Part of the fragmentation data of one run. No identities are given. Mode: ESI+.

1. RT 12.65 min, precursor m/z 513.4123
90.975 <7>
102.076 <9>
153.024 <7>
154.998 <8>
161.982 <10>
164.027 <7>
184.980 <15>
256.258 <19>
273.272 <9>
274.274 <12>
275.841 <8>
275.996 <9>
283.264 <21>
283.319 <7>
284.266 <7>
285.303 <8>
293.111 <8>
311.309 <7>
313.389 <7>
322.073 <9>
333.172 <7>
343.215 <7>
345.231 <9>
369.207 <7>
431.396 <9>
506.031 <8>
511.249 <7>
513.412 <100>

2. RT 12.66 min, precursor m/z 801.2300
108.089 <37>
244.173 <57>
312.036 <37>
351.229 <35>
351.725 <37>
389.244 <61>
409.264 <61>
410.271 <36>
437.798 <35>
438.286 <37>
467.310 <73>
467.814 <35>
468.315 <38>
496.328 <100>
496.822 <35>
525.355 <69>
525.851 <37>
554.365 <49>
563.373 <50>
574.384 <33>
583.892 <39>
670.958 <36>
679.446 <36>
681.292 <34>
737.501 <39>
778.902 <43>
795.546 <48>
799.468 <50>

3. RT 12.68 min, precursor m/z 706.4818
95.085 <3>
175.131 <4>
186.123 <3>
233.178 <2>
313.203 <4>
316.189 <2>
351.223 <3>
371.236 <3>
373.232 <3>
379.234 <2>
380.255 <3>
380.748 <2>
389.252 <2>
409.266 <7>
438.285 <2>
445.276 <2>
447.292 <6>
468.309 <2>
496.325 <3>
505.339 <5>
506.348 <2>
526.347 <3>
554.370 <2>
563.378 <3>
621.420 <3>
647.044 <3>
704.517 <3>
706.482 <100>

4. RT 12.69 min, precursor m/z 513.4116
97.078 <8>
106.083 <6>
109.102 <8>
135.120 <6>
159.030 <5>
190.020 <5>
193.112 <6>
197.080 <6>
227.055 <5>
234.079 <6>
256.266 <14>
274.272 <9>
283.263 <13>
284.266 <6>
289.123 <5>
293.203 <6>
315.147 <5>
327.229 <5>
330.247 <6>
336.796 <7>
336.974 <6>
344.227 <6>
345.190 <5>
351.243 <5>
445.153 <5>
469.133 <5>
511.376 <6>
513.411 <100>

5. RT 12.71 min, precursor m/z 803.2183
99.083 <10>
108.091 <8>
115.076 <9>
117.093 <10>
313.706 <8>
344.895 <7>
371.235 <8>
380.243 <7>
409.768 <7>
438.292 <8>
438.783 <12>
439.280 <10>
466.816 <8>
467.806 <10>
495.323 <7>
505.342 <7>
525.351 <20>
525.436 <9>
554.354 <12>
554.867 <10>
582.396 <7>
612.400 <7>
612.430 <8>
724.806 <8>
737.512 <10>
795.544 <13>
799.477 <7>
803.218 <100>

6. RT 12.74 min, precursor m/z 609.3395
90.979 <11>
158.975 <10>
161.019 <10>
175.044 <13>
175.078 <13>
191.987 <10>
195.143 <11>
215.035 <9>
233.075 <11>
244.039 <9>
275.122 <9>
283.087 <12>
294.144 <9>
303.150 <9>
327.231 <22>
335.077 <10>
337.168 <9>
343.212 <9>
378.033 <9>
399.239 <10>
410.759 <12>
430.167 <9>
463.331 <11>
525.373 <9>
565.399 <10>
568.296 <9>
593.256 <10>
609.340 <100>

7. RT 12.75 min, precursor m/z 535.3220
90.977 <12>
140.046 <12>
155.194 <17>
164.030 <9>
205.048 <10>
211.089 <12>
228.090 <12>
259.111 <11>
270.101 <10>
278.953 <16>
301.215 <29>
309.027 <14>
329.208 <11>
330.253 <10>
352.967 <10>
397.259 <12>
399.096 <11>
400.224 <10>
401.175 <14>
408.791 <10>
424.095 <10>
435.800 <10>
487.816 <10>
490.348 <11>
514.229 <12>
520.101 <10>
533.418 <10>
535.321 <100>

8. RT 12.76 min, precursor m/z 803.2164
186.129 <8>
247.831 <8>
302.223 <8>
315.197 <7>
322.205 <14>
342.220 <13>
351.303 <10>
380.254 <12>
400.769 <7>
409.266 <20>
438.284 <7>
438.787 <10>
446.278 <7>
447.295 <8>
467.309 <12>
467.812 <22>
496.337 <15>
496.830 <21>
497.335 <10>
505.345 <10>
554.363 <10>
554.892 <10>
556.164 <8>
612.418 <8>
612.905 <7>
737.491 <7>
796.565 <8>
803.219 <100>

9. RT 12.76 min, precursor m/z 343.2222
118.881 <14>
126.968 <11>
135.044 <14>
135.076 <14>
140.984 <10>
141.982 <11>
165.006 <14>
181.070 <12>
185.009 <9>
187.021 <16>
187.146 <11>
191.899 <15>
205.153 <9>
211.092 <15>
217.908 <12>
235.913 <13>
242.028 <9>
257.029 <9>
273.223 <9>
274.147 <14>
277.186 <12>
285.223 <11>
299.193 <9>
341.169 <12>
341.214 <14>
341.265 <20>
341.304 <13>
343.224 <100>

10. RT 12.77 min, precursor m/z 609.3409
134.075 <9>
140.075 <7>
145.104 <7>
209.101 <8>
223.086 <7>
248.099 <9>
250.179 <8>
253.209 <9>
259.088 <7>
260.104 <7>
283.273 <8>
287.156 <7>
301.132 <12>
312.304 <7>
313.147 <10>
316.197 <7>
321.250 <7>
327.234 <8>
329.244 <8>
339.138 <8>
393.078 <8>
427.331 <8>
453.339 <7>
474.160 <8>
583.387 <9>
606.214 <8>
607.718 <7>
609.335 <100>

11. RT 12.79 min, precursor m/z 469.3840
59.047 <6>
85.064 <7>
90.981 <6>
140.066 <9>
170.996 <5>
174.986 <5>
178.988 <6>
186.190 <7>
189.002 <7>
199.024 <5>
211.126 <5>
217.115 <5>
221.081 <5>
266.107 <5>
284.267 <6>
288.157 <6>
295.113 <7>
311.036 <5>
325.177 <7>
339.187 <7>
340.193 <5>
354.241 <5>
355.200 <5>
364.191 <5>
375.251 <8>
401.138 <5>
427.208 <5>
469.385 <100>

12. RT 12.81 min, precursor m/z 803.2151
115.076 <7>
142.039 <7>
157.122 <10>
186.141 <8>
272.172 <8>
351.235 <11>
371.756 <8>
380.246 <8>
390.254 <11>
409.271 <9>
438.285 <15>
438.781 <7>
447.293 <16>
496.329 <18>
496.831 <16>
525.848 <10>
526.356 <9>
545.367 <8>
554.880 <7>
583.385 <10>
601.276 <7>
612.397 <10>
613.422 <9>
680.463 <8>
706.847 <8>
758.502 <7>
800.485 <10>
803.217 <100>

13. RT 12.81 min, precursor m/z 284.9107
85.066 <19>
115.965 <32>
117.959 <29>
133.976 <25>
163.114 <17>
174.867 <33>
183.081 <23>
192.873 <47>
194.867 <23>
202.867 <24>
210.883 <100>
213.894 <17>
215.889 <86>
217.886 <32>
220.869 <28>
222.858 <29>
228.894 <54>
229.164 <17>
230.869 <35>
232.867 <20>
233.899 <44>
234.904 <22>
235.891 <35>
238.878 <32>
240.870 <21>
256.894 <17>
261.892 <22>
283.205 <64>

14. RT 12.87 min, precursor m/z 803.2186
173.119 <5>
186.125 <7>
215.166 <6>
233.092 <7>
244.176 <5>
247.920 <5>
303.209 <6>
331.209 <7>
351.229 <6>
371.235 <6>
380.245 <11>
409.262 <8>
409.762 <6>
421.214 <6>
447.290 <11>
467.312 <8>
467.807 <11>
525.351 <6>
554.370 <6>
563.367 <7>
583.393 <8>
639.403 <5>
641.428 <8>
642.441 <6>
706.150 <11>
724.843 <6>
788.876 <6>
803.224 <100>

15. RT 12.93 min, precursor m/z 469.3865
131.004 <5>
149.006 <6>
155.020 <6>
162.965 <5>
164.027 <5>
174.988 <5>
185.011 <5>
212.063 <5>
212.234 <6>
213.040 <6>
233.073 <5>
234.161 <5>
251.126 <5>
297.138 <6>
299.070 <6>
307.279 <6>
329.107 <5>
334.978 <5>
341.185 <8>
343.221 <5>
344.194 <5>
344.238 <6>
401.251 <5>
403.154 <5>
429.380 <5>
458.126 <5>
466.531 <17>
469.384 <100>

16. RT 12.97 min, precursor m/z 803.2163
99.083 <8>
175.142 <12>
293.687 <7>
302.211 <9>
380.239 <9>
380.747 <12>
401.115 <9>
438.288 <13>
439.222 <7>
447.287 <8>
466.297 <12>
467.316 <12>
467.809 <12>
525.357 <22>
554.876 <7>
565.401 <7>
583.399 <11>
613.409 <8>
626.103 <8>
670.951 <12>
679.462 <13>
706.150 <14>
727.988 <8>
737.497 <9>
749.806 <10>
797.907 <10>
801.469 <9>
803.219 <100>

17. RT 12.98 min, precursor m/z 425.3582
121.065 <9>
126.974 <8>
130.001 <9>
145.003 <11>
148.970 <8>
153.022 <9>
155.015 <8>
156.954 <8>
157.005 <9>
158.993 <11>
160.994 <10>
161.995 <8>
173.048 <9>
174.987 <9>
176.981 <11>
181.053 <13>
204.075 <8>
228.183 <9>
240.192 <8>
287.163 <9>
301.152 <10>
302.182 <8>
357.202 <12>
382.204 <9>
385.162 <10>
423.194 <11>
423.242 <11>
425.358 <100>

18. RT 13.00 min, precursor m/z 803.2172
121.067 <8>
157.101 <14>
186.136 <8>
215.145 <9>
273.195 <11>
371.238 <12>
409.768 <9>
439.051 <8>
447.290 <9>
448.283 <10>
448.313 <8>
466.292 <8>
467.306 <14>
487.326 <8>
496.835 <8>
505.333 <15>
554.868 <12>
565.380 <8>
621.427 <9>
692.180 <8>
706.461 <9>
726.830 <8>
737.503 <13>
738.509 <10>
795.542 <8>
798.969 <8>
800.469 <8>
803.219 <100>

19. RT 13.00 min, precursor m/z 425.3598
118.981 <10>
131.002 <16>
142.978 <12>
150.108 <14>
154.996 <14>
157.017 <11>
158.995 <17>
160.991 <11>
161.982 <10>
167.034 <11>
169.018 <12>
170.995 <17>
174.989 <15>
179.008 <12>
180.111 <11>
182.055 <11>
184.984 <19>
191.011 <21>
197.063 <10>
199.026 <12>
251.110 <10>
255.089 <13>
257.082 <11>
315.187 <10>
339.267 <10>
343.217 <12>
386.161 <11>
425.359 <100>

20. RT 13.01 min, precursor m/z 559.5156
90.988 <7>
184.982 <6>
193.193 <5>
209.009 <5>
227.071 <5>
233.077 <9>
235.074 <6>
255.054 <5>
257.070 <9>
261.105 <5>
263.143 <7>
280.183 <5>
288.063 <5>
311.198 <5>
330.967 <6>
343.055 <5>
345.098 <5>
346.210 <6>
361.200 <5>
386.103 <5>
461.237 <5>
495.038 <7>
499.302 <5>
507.338 <5>
545.875 <7>
556.229 <5>
557.435 <31>
559.515 <100>

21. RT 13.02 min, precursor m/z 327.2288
90.984 <5>
91.055 <6>
95.081 <5>
116.972 <9>
117.963 <5>
153.983 <5>
174.873 <5>
178.870 <5>
210.183 <5>
210.885 <18>
211.118 <5>
215.888 <10>
220.868 <7>
228.899 <5>
230.877 <8>
231.205 <5>
233.904 <13>
234.902 <6>
240.874 <7>
243.880 <6>
256.893 <6>
261.892 <8>
263.029 <5>
263.898 <5>
276.945 <5>
283.212 <6>
325.213 <16>
327.229 <100>

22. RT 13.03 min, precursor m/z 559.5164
135.083 <7>
157.069 <7>
181.980 <8>
183.146 <7>
189.021 <7>
223.087 <7>
230.106 <7>
231.054 <9>
233.073 <16>
261.111 <8>
288.153 <8>
291.233 <8>
327.227 <7>
331.129 <7>
343.214 <17>
344.201 <8>
371.212 <7>
385.143 <8>
388.176 <7>
392.309 <8>
395.245 <7>
434.875 <7>
511.375 <7>
519.294 <8>
539.647 <7>
540.141 <8>
557.437 <33>
559.517 <100>

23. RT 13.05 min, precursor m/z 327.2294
115.963 <9>
116.972 <6>
117.958 <5>
118.970 <8>
145.104 <7>
155.142 <4>
189.158 <4>
192.872 <6>
193.876 <4>
196.094 <4>
202.869 <6>
206.876 <4>
210.883 <11>
211.894 <6>
215.894 <8>
216.890 <6>
220.865 <5>
228.893 <6>
230.862 <5>
233.901 <5>
237.893 <4>
243.883 <6>
251.924 <4>
261.902 <4>
263.881 <8>
310.308 <4>
325.214 <12>
327.229 <100>

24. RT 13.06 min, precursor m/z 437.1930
90.977 <10>
108.039 <14>
128.960 <10>
158.037 <12>
167.043 <10>
173.005 <11>
185.998 <11>
187.032 <12>
203.049 <10>
206.980 <9>
211.141 <18>
217.027 <14>
223.072 <10>
239.105 <10>
255.092 <10>
290.965 <11>
293.210 <15>
301.188 <15>
303.121 <15>
325.212 <11>
326.232 <10>
327.221 <19>
341.118 <11>
369.216 <11>
390.282 <10>
395.257 <10>
435.456 <11>
437.197 <100>

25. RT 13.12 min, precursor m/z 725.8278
117.091 <19>
170.962 <19>
175.955 <19>
186.133 <25>
226.999 <21>
227.103 <20>
233.189 <23>
314.717 <19>
359.178 <19>
368.147 <21>
373.232 <18>
380.248 <21>
409.264 <39>
410.263 <18>
447.294 <22>
467.807 <34>
554.901 <25>
583.401 <20>
666.796 <21>
679.478 <21>
685.428 <40>
686.448 <32>
706.157 <31>
706.480 <21>
706.751 <25>
715.620 <21>
720.782 <22>
725.828 <100>

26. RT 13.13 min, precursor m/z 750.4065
210.050 <4>
226.915 <3>
291.234 <3>
293.210 <3>
343.225 <6>
373.232 <8>
398.171 <3>
410.501 <3>
423.109 <3>
438.289 <4>
473.155 <3>
474.275 <4>
601.262 <4>
621.332 <4>
693.345 <5>
695.346 <5>
705.806 <3>
706.475 <4>
706.817 <3>
707.381 <3>
709.285 <3>
709.378 <100>
710.383 <66>
711.380 <61>
712.387 <19>
713.392 <5>
726.171 <7>
746.652 <3>

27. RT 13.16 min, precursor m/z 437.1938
99.128 <12>
128.974 <10>
155.007 <11>
160.035 <9>
205.011 <11>
227.029 <13>
228.060 <9>
229.085 <11>
231.096 <10>
233.107 <12>
259.085 <11>
273.019 <11>
299.121 <11>
303.108 <12>
303.117 <11>
303.185 <11>
304.272 <10>
314.171 <13>
323.195 <10>
325.212 <14>
346.199 <10>
371.209 <11>
388.281 <10>
391.177 <13>
395.186 <10>
435.213 <11>
435.328 <10>
437.193 <100>

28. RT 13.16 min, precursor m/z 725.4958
90.977 <12>
247.830 <12>
307.028 <11>
345.246 <11>
351.217 <11>
357.267 <12>
371.245 <12>
373.233 <19>
374.241 <12>
400.264 <11>
409.267 <20>
437.275 <11>
438.302 <10>
438.790 <10>
453.360 <11>
467.319 <10>
468.308 <11>
496.840 <20>
505.341 <10>
525.359 <11>
525.862 <13>
553.392 <12>
640.413 <10>
660.146 <10>
685.433 <31>
686.438 <22>
706.810 <21>
725.490 <100>

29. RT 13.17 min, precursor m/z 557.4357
107.967 <14>
132.987 <12>
135.023 <13>
171.988 <12>
204.058 <13>
229.082 <13>
231.075 <12>
233.076 <13>
249.048 <13>
250.988 <13>
251.154 <17>
259.060 <13>
263.155 <14>
277.110 <12>
277.209 <12>
287.156 <24>
323.044 <12>
331.241 <19>
341.221 <15>
353.270 <16>
357.211 <15>
361.189 <15>
373.229 <12>
389.261 <12>
390.164 <13>
422.051 <12>
423.277 <16>
557.438 <100>

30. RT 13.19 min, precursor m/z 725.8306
148.066 <11>
186.121 <10>
302.211 <12>
315.197 <9>
331.198 <9>
350.220 <10>
351.237 <10>
351.739 <9>
371.239 <11>
389.246 <14>
400.303 <10>
409.272 <13>
421.235 <9>
438.293 <15>
467.302 <12>
473.207 <9>
505.348 <14>
526.353 <10>
554.360 <12>
563.382 <10>
613.893 <9>
649.419 <11>
680.244 <11>
680.463 <16>
685.434 <22>
686.432 <17>
698.606 <11>
725.834 <100>

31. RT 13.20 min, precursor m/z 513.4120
153.054 <7>
211.097 <7>
215.933 <9>
228.234 <6>
233.081 <10>
241.045 <7>
243.006 <8>
256.264 <19>
257.268 <11>
261.220 <10>
283.257 <13>
284.112 <7>
300.143 <6>
327.213 <7>
329.240 <7>
337.190 <7>
341.217 <11>
343.220 <8>
374.247 <8>
378.160 <9>
399.127 <11>
443.144 <6>
465.245 <8>
468.419 <8>
487.355 <9>
511.254 <7>
511.443 <7>
513.413 <100>

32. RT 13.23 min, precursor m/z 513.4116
102.093 <7>
154.081 <7>
180.100 <6>
198.999 <7>
211.092 <6>
219.220 <6>
256.265 <17>
257.261 <8>
273.157 <7>
283.263 <19>
284.267 <11>
286.210 <7>
304.234 <6>
311.291 <7>
328.227 <6>
330.233 <6>
331.285 <7>
335.109 <6>
343.220 <7>
345.154 <6>
354.062 <6>
354.186 <6>
357.177 <6>
359.178 <6>
388.125 <9>
397.220 <6>
429.256 <7>
513.414 <100>

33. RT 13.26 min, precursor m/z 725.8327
101.063 <3>
117.096 <4>
186.124 <5>
215.145 <3>
322.195 <3>
327.223 <4>
351.231 <4>
373.233 <4>
380.246 <4>
389.249 <4>
409.263 <7>
415.928 <3>
421.231 <3>
438.300 <3>
439.280 <3>
447.291 <6>
467.305 <5>
494.433 <3>
496.331 <5>
496.813 <3>
497.327 <5>
505.336 <4>
525.842 <3>
593.644 <3>
609.400 <3>
671.991 <3>
685.434 <9>
725.831 <100>

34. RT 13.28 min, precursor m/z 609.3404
90.979 <9>
169.065 <9>
171.092 <9>
177.019 <10>
190.015 <8>
219.135 <10>
233.079 <9>
255.060 <16>
265.171 <9>
267.077 <9>
283.259 <9>
284.293 <9>
298.012 <10>
311.296 <9>
314.235 <12>
337.121 <11>
373.229 <10>
375.321 <9>
402.255 <10>
427.151 <8>
428.153 <9>
473.164 <10>
498.081 <12>
522.134 <10>
562.435 <11>
607.208 <9>
607.325 <13>
609.337 <100>

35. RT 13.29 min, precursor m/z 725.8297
186.126 <6>
215.144 <6>
302.223 <3>
322.712 <4>
350.235 <5>
351.227 <4>
371.238 <4>
373.236 <4>
380.243 <6>
408.249 <4>
409.774 <4>
438.791 <3>
447.285 <4>
467.813 <12>
496.334 <8>
496.839 <4>
505.330 <7>
525.356 <4>
554.367 <13>
555.957 <4>
563.374 <7>
583.393 <5>
670.451 <4>
679.459 <5>
685.433 <19>
686.443 <3>
699.977 <3>
725.829 <100>

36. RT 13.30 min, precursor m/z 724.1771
175.134 <47>
186.125 <44>
244.164 <43>
327.228 <87>
342.216 <43>
374.240 <67>
380.247 <63>
409.264 <100>
409.766 <62>
438.283 <68>
438.787 <46>
448.300 <56>
466.812 <51>
467.318 <66>
467.811 <58>
468.324 <50>
505.327 <62>
525.347 <97>
526.357 <43>
564.378 <47>
583.397 <52>
668.856 <53>
675.453 <44>
679.455 <63>
685.435 <44>
686.435 <63>
699.478 <57>
721.495 <44>

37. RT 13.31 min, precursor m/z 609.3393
164.930 <9>
177.051 <10>
213.045 <12>
282.276 <9>
299.190 <9>
301.208 <9>
311.218 <11>
315.194 <9>
325.227 <8>
326.318 <10>
327.222 <9>
329.249 <9>
337.099 <10>
337.179 <10>
339.152 <12>
341.169 <9>
347.210 <10>
355.061 <9>
373.233 <9>
428.170 <9>
439.122 <9>
441.299 <12>
487.276 <9>
606.738 <9>
607.539 <10>
607.610 <11>
607.698 <16>
609.342 <100>

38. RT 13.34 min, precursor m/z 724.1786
99.080 <41>
117.090 <52>
233.179 <47>
291.215 <49>
313.193 <45>
331.211 <48>
373.229 <55>
380.249 <69>
380.749 <88>
389.254 <58>
400.259 <43>
409.266 <66>
409.770 <73>
438.287 <92>
447.287 <48>
466.803 <52>
467.309 <77>
467.807 <74>
496.324 <59>
505.337 <42>
516.846 <44>
525.358 <43>
554.374 <45>
563.371 <100>
583.397 <50>
679.454 <76>
685.438 <78>
686.433 <49>

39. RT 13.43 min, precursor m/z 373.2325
90.981 <11>
121.065 <8>
148.953 <9>
150.018 <9>
174.991 <7>
187.007 <8>
187.087 <7>
207.139 <8>
213.124 <8>
237.142 <8>
250.953 <7>
303.150 <9>
311.201 <9>
325.159 <7>
325.209 <12>
326.189 <7>
327.190 <8>
327.228 <100>
327.706 <8>
335.189 <7>
354.085 <7>
356.227 <10>
362.221 <10>
369.307 <10>
371.149 <7>
371.184 <11>
371.213 <24>
371.273 <13>

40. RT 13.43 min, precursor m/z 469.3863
153.021 <8>
175.017 <5>
179.037 <7>
182.944 <9>
186.016 <8>
203.987 <7>
204.070 <7>
221.081 <6>
223.202 <7>
241.070 <6>
255.057 <7>
259.088 <5>
269.040 <5>
283.103 <6>
321.015 <5>
335.226 <7>
336.982 <6>
340.285 <7>
343.221 <9>
343.855 <6>
355.258 <11>
379.325 <6>
400.109 <5>
401.135 <7>
427.142 <7>
466.535 <10>
467.714 <6>
469.387 <100>

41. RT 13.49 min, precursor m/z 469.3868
90.975 <6>
95.083 <8>
107.963 <9>
140.068 <7>
158.978 <8>
172.012 <7>
176.060 <7>
201.017 <8>
213.025 <6>
229.055 <11>
233.092 <6>
253.175 <6>
258.082 <6>
261.124 <6>
271.095 <7>
287.173 <9>
288.174 <6>
295.164 <6>
338.937 <6>
341.122 <8>
343.284 <7>
394.281 <7>
399.254 <7>
425.271 <6>
466.538 <10>
467.266 <8>
467.545 <10>
469.386 <100>

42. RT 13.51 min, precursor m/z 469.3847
140.072 <14>
152.995 <7>
153.020 <9>
161.032 <9>
162.912 <7>
174.999 <7>
176.984 <7>
177.996 <8>
186.019 <7>
187.007 <8>
189.008 <6>
199.033 <12>
201.026 <8>
229.148 <6>
249.193 <6>
301.217 <7>
303.081 <7>
335.149 <7>
344.220 <7>
346.340 <7>
377.214 <7>
399.234 <7>
401.164 <7>
404.862 <8>
407.237 <6>
412.352 <7>
467.532 <7>
469.385 <100>

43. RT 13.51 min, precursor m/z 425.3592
119.094 <9>
119.985 <12>
123.090 <8>
142.940 <9>
143.007 <14>
153.032 <8>
155.003 <10>
170.999 <9>
172.001 <9>
172.071 <8>
176.999 <9>
184.990 <10>
185.013 <22>
186.983 <15>
189.008 <10>
203.012 <9>
213.016 <8>
233.067 <11>
257.163 <8>
315.194 <10>
337.172 <10>
343.197 <12>
357.226 <8>
367.346 <8>
377.276 <8>
379.213 <9>
383.288 <9>
425.359 <100>

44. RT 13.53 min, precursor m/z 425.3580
116.973 <17>
141.022 <12>
143.000 <8>
145.027 <9>
157.014 <16>
158.973 <9>
159.015 <11>
165.093 <10>
168.043 <9>
170.992 <17>
184.981 <11>
185.010 <12>
186.000 <10>
186.983 <9>
187.032 <9>
189.004 <23>
191.000 <8>
199.029 <13>
203.022 <9>
226.053 <8>
271.169 <8>
289.099 <9>
326.074 <8>
342.210 <10>
355.237 <10>
359.201 <13>
381.162 <9>
425.358 <100>

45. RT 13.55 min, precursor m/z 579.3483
107.967 <11>
156.944 <10>
171.087 <11>
214.088 <12>
217.953 <12>
230.247 <11>
233.070 <10>
252.877 <10>
262.079 <9>
265.135 <11>
266.142 <12>
273.088 <10>
283.168 <11>
299.152 <10>
303.157 <10>
327.223 <17>
328.228 <9>
337.102 <10>
343.215 <11>
365.169 <11>
369.284 <11>
371.074 <9>
375.178 <11>
392.148 <11>
437.195 <10>
444.147 <10>
532.403 <11>
579.348 <100>

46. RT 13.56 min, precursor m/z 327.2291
115.965 <8>
116.972 <4>
120.050 <4>
124.967 <4>
143.085 <4>
158.960 <7>
183.140 <5>
187.078 <4>
187.230 <5>
191.866 <4>
210.881 <7>
213.908 <7>
217.883 <5>
218.893 <4>
220.871 <6>
228.893 <7>
229.898 <6>
230.875 <4>
233.901 <12>
235.893 <7>
236.893 <4>
238.873 <6>
239.877 <5>
243.883 <10>
246.901 <6>
284.159 <5>
325.210 <16>
327.229 <100>

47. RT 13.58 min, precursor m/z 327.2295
71.015 <5>
98.964 <5>
116.971 <8>
157.119 <5>
194.867 <11>
202.859 <5>
210.880 <8>
212.890 <5>
215.141 <5>
215.890 <12>
217.886 <5>
219.167 <6>
220.866 <8>
227.029 <5>
229.901 <5>
230.892 <6>
233.898 <10>
233.951 <7>
234.898 <5>
235.930 <6>
238.876 <9>
240.880 <6>
254.207 <5>
256.888 <5>
263.888 <9>
312.240 <5>
325.210 <8>
327.228 <100>

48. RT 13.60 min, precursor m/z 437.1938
98.982 <9>
132.101 <10>
153.064 <9>
155.023 <8>
163.004 <8>
171.033 <7>
175.004 <8>
177.098 <9>
198.999 <9>
199.019 <9>
201.085 <9>
234.140 <7>
241.089 <9>
255.092 <8>
266.185 <7>
267.104 <9>
273.075 <12>
303.107 <8>
303.164 <8>
313.181 <9>
325.210 <8>
327.227 <11>
351.181 <8>
352.172 <10>
355.294 <8>
419.332 <8>
435.319 <10>
437.195 <100>

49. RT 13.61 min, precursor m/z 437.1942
104.012 <11>
116.982 <9>
137.982 <7>
169.096 <9>
171.030 <7>
187.045 <6>
197.094 <8>
199.027 <7>
199.979 <8>
200.992 <7>
201.065 <8>
218.941 <8>
248.036 <6>
255.111 <8>
260.062 <9>
263.158 <9>
269.020 <7>
302.988 <8>
303.127 <7>
313.161 <8>
327.227 <10>
332.092 <8>
367.222 <9>
373.237 <7>
395.289 <8>
398.028 <8>
435.329 <11>
437.192 <100>

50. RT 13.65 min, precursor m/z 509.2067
117.960 <14>
124.071 <12>
139.002 <12>
151.098 <12>
175.154 <13>
179.029 <15>
218.938 <12>
266.029 <13>
274.268 <14>
275.270 <15>
282.106 <14>
283.265 <31>
288.151 <13>
294.942 <12>
315.195 <21>
318.800 <13>
325.278 <15>
327.226 <100>
328.231 <16>
333.129 <12>
366.200 <14>
371.250 <12>
373.168 <12>
373.231 <26>
374.226 <16>
439.947 <12>
465.155 <12>
507.348 <18>

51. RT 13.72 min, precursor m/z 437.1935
90.975 <10>
131.000 <9>
132.909 <8>
140.066 <8>
167.037 <8>
168.936 <8>
173.017 <10>
199.030 <8>
213.089 <8>
226.218 <8>
239.139 <8>
242.282 <8>
246.109 <8>
255.126 <7>
259.104 <8>
301.140 <8>
303.123 <8>
309.195 <10>
315.167 <9>
321.243 <7>
327.220 <15>
349.187 <11>
350.957 <9>
370.190 <8>
388.176 <8>
391.196 <8>
435.329 <14>
437.192 <100>

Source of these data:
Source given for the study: environmental samples
MS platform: maXis
Preparation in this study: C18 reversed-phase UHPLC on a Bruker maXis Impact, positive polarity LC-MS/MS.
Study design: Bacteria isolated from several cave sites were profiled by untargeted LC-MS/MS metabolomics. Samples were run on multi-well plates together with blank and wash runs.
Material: bacterial isolate
Setting: cave
Study: Cave Bacteria Metabolic Profiling
